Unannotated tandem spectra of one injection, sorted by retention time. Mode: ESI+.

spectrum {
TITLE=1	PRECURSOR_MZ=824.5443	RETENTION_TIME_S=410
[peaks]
255.230	5
256.235	4
257.237	2
595.330	2
820.594	5
821.593	2
824.544	100
}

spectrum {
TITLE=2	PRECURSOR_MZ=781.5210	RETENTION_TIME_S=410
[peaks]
779.515	100
781.522	10
}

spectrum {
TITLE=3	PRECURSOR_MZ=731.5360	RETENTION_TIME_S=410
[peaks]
89.058	5
133.085	7
177.111	3
255.231	100
256.235	18
713.507	10
714.507	4
731.536	31
}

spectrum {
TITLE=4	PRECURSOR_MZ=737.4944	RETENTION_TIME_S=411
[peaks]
735.488	100
737.495	11
}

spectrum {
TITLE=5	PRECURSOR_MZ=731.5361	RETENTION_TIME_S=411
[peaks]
89.058	6
133.084	6
177.111	3
255.231	100
256.235	19
713.506	6
714.513	2
731.536	21
}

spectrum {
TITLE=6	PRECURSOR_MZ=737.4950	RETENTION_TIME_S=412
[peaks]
735.488	100
737.494	11
}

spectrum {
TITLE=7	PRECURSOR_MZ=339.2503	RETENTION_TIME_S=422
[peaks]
123.121	5
125.130	5
161.127	6
173.155	4
197.185	4
268.302	4
269.297	5
270.306	5
315.950	5
322.276	5
334.411	4
337.052	5
337.206	6
337.256	13
339.246	100
}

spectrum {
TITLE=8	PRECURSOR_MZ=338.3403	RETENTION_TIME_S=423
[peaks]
114.072	25
131.071	23
139.110	26
149.129	28
152.110	32
167.079	32
257.128	20
268.297	46
320.285	16
321.320	17
322.310	21
334.737	20
336.301	21
338.335	100
}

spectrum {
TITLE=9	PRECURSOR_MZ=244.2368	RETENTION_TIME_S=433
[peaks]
85.101	29
205.190	9
213.162	10
221.148	15
226.257	12
242.281	100
}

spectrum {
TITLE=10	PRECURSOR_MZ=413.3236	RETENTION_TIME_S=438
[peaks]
83.083	6
89.061	7
109.102	5
110.102	7
120.088	9
134.105	8
199.122	7
215.179	7
234.223	6
243.209	7
255.198	6
293.707	9
307.270	16
308.259	5
314.249	7
361.801	9
371.158	9
390.809	6
391.235	6
391.273	7
394.657	10
410.449	7
411.237	5
413.321	100
}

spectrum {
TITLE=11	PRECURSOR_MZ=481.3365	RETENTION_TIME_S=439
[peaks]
80.052	3
83.083	2
87.041	4
89.058	27
90.061	3
133.084	17
177.109	10
219.120	2
221.140	4
283.171	3
283.262	100
284.265	22
393.230	2
479.334	18
}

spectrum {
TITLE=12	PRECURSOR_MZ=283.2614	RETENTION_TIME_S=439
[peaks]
81.067	62
95.083	91
111.082	55
120.085	38
121.097	26
125.133	72
135.114	100
147.115	27
162.135	41
163.144	47
166.124	35
179.179	32
190.159	27
197.147	38
223.257	27
243.233	39
259.258	26
259.893	50
263.242	32
264.237	62
265.236	28
281.294	27
}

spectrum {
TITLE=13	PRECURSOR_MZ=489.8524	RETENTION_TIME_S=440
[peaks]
80.052	3
87.042	4
89.058	12
95.084	4
99.120	2
133.085	10
171.138	13
177.108	7
188.099	3
237.228	3
239.241	6
240.237	3
265.162	3
283.214	3
283.261	100
284.262	24
307.224	2
421.244	2
427.284	2
471.294	2
481.268	2
488.294	13
}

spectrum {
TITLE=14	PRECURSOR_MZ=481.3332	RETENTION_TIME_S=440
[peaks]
87.041	4
89.058	24
133.084	27
177.111	9
199.124	3
221.137	3
239.233	3
283.262	100
284.265	18
285.266	2
479.335	12
}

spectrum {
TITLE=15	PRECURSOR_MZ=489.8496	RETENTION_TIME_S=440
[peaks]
85.100	5
89.058	9
133.084	11
144.074	2
166.093	2
171.139	6
177.112	6
191.093	3
236.147	2
239.236	5
283.262	100
284.264	17
333.192	3
377.208	3
488.298	9
}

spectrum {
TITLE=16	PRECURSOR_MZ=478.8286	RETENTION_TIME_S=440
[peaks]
85.100	6
89.057	16
133.086	15
177.112	9
221.137	2
239.233	3
283.262	100
284.267	13
}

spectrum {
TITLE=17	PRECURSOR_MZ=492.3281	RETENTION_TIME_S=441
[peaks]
83.084	3
89.059	6
95.084	3
109.098	2
123.119	3
133.083	7
166.089	3
171.134	6
172.141	2
177.111	4
239.235	5
254.138	2
255.231	2
283.262	100
284.265	16
285.266	2
339.249	2
373.204	2
}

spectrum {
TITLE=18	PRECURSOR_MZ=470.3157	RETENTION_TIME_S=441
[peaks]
81.068	4
83.082	4
85.099	3
87.045	3
89.058	18
90.062	3
95.083	5
97.100	5
123.112	2
133.082	19
144.072	3
166.089	5
188.105	8
210.117	3
239.238	9
243.150	2
283.261	100
284.265	32
285.262	5
309.190	3
340.177	2
351.205	2
377.208	2
411.299	2
421.226	2
443.265	2
470.310	9
}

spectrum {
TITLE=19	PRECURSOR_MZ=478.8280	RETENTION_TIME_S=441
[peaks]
89.058	14
109.100	2
133.084	19
166.087	3
177.113	10
221.136	3
239.237	6
254.140	2
283.262	100
284.263	21
}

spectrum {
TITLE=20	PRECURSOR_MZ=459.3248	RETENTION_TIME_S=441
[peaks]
83.084	2
89.058	27
107.068	3
123.115	3
133.084	26
155.099	3
175.094	2
177.111	17
221.139	4
239.233	3
283.262	100
284.266	19
285.267	3
307.262	3
340.211	2
457.350	10
}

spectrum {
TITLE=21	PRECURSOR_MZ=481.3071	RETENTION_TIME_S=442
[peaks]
87.042	2
89.058	8
133.084	10
177.111	6
188.103	1
210.118	1
221.140	2
239.236	4
283.262	52
284.266	11
285.267	2
478.296	1
479.332	1
481.307	100
}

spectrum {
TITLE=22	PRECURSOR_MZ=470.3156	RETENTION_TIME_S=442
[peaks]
85.102	2
89.057	13
95.083	4
97.098	3
133.082	3
134.084	2
144.078	2
166.085	2
177.111	4
210.115	2
239.237	7
283.262	100
284.263	16
351.191	2
468.299	3
470.318	10
}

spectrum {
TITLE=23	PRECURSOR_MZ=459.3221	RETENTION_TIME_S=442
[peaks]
89.057	16
102.066	2
133.084	28
155.099	3
168.107	2
175.098	3
177.109	13
199.122	2
221.135	2
239.237	2
283.262	100
284.265	15
285.267	2
353.216	2
457.352	11
}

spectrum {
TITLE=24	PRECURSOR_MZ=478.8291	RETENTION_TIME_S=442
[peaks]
80.054	2
89.057	14
109.097	3
133.084	17
177.112	8
239.236	10
255.231	3
283.262	100
284.264	16
285.268	3
}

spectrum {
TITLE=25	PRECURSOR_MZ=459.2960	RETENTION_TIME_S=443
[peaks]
80.053	2
87.041	3
89.058	27
95.083	3
97.100	2
124.079	3
133.084	31
155.098	3
177.111	17
221.137	4
239.234	8
283.262	100
284.266	24
309.187	2
353.217	2
456.284	2
456.784	4
459.294	98
}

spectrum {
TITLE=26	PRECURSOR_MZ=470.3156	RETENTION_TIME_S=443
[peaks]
81.068	3
87.876	2
89.056	10
95.083	6
133.084	7
135.113	3
144.076	3
166.088	4
177.110	4
188.099	4
199.121	3
221.139	3
239.236	4
283.261	100
284.265	25
285.272	4
322.305	3
333.191	3
351.699	2
413.248	2
414.278	2
467.290	5
470.311	8
}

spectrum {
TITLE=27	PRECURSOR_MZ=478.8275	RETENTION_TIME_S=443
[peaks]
89.058	14
102.065	2
124.070	2
131.067	3
133.085	12
134.089	3
144.074	2
155.098	4
166.092	4
171.138	6
177.111	5
200.178	3
206.140	4
221.132	4
232.132	2
239.232	8
255.231	22
256.235	4
283.261	100
284.265	24
298.672	2
362.197	2
412.326	2
430.285	2
470.305	3
}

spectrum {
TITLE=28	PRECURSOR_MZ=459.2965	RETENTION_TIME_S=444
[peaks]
87.043	5
89.058	24
107.070	2
123.114	4
131.068	6
133.051	5
133.084	17
134.090	3
155.103	5
165.163	2
171.135	4
177.110	12
199.122	4
199.166	2
239.237	5
240.235	5
243.154	3
283.262	100
284.264	23
307.263	3
456.785	5
459.293	90
}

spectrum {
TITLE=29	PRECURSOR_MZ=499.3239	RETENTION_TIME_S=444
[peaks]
81.071	3
89.056	5
95.072	3
117.088	2
121.104	2
126.896	2
133.085	4
134.109	2
155.018	2
185.077	2
200.170	2
219.170	2
223.147	2
239.233	2
283.154	2
283.262	35
316.240	2
373.211	3
379.344	2
407.301	2
439.763	2
441.320	2
442.362	2
492.283	2
492.820	2
496.808	3
497.350	3
499.322	100
}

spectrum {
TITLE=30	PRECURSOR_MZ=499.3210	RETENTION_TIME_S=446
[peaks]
80.053	4
89.058	7
95.085	8
111.068	3
111.114	2
133.080	5
144.072	3
189.168	3
191.091	2
199.166	2
210.134	2
240.190	5
254.132	3
256.226	6
259.164	3
261.174	2
261.262	4
270.192	2
283.259	13
307.258	5
309.281	5
309.718	3
321.283	3
395.318	2
415.261	2
462.832	4
497.370	3
499.323	100
}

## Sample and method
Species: Homo sapiens
Acquired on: maXis impact HD
Preparation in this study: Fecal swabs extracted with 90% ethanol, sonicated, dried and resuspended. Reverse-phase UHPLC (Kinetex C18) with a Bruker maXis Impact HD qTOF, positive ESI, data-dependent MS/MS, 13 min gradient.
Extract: 90% ethanol-water
Material: stool (fecal swab)
Method: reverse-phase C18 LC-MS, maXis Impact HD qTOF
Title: American Gut Phase 1 - Metabolomics
Accession: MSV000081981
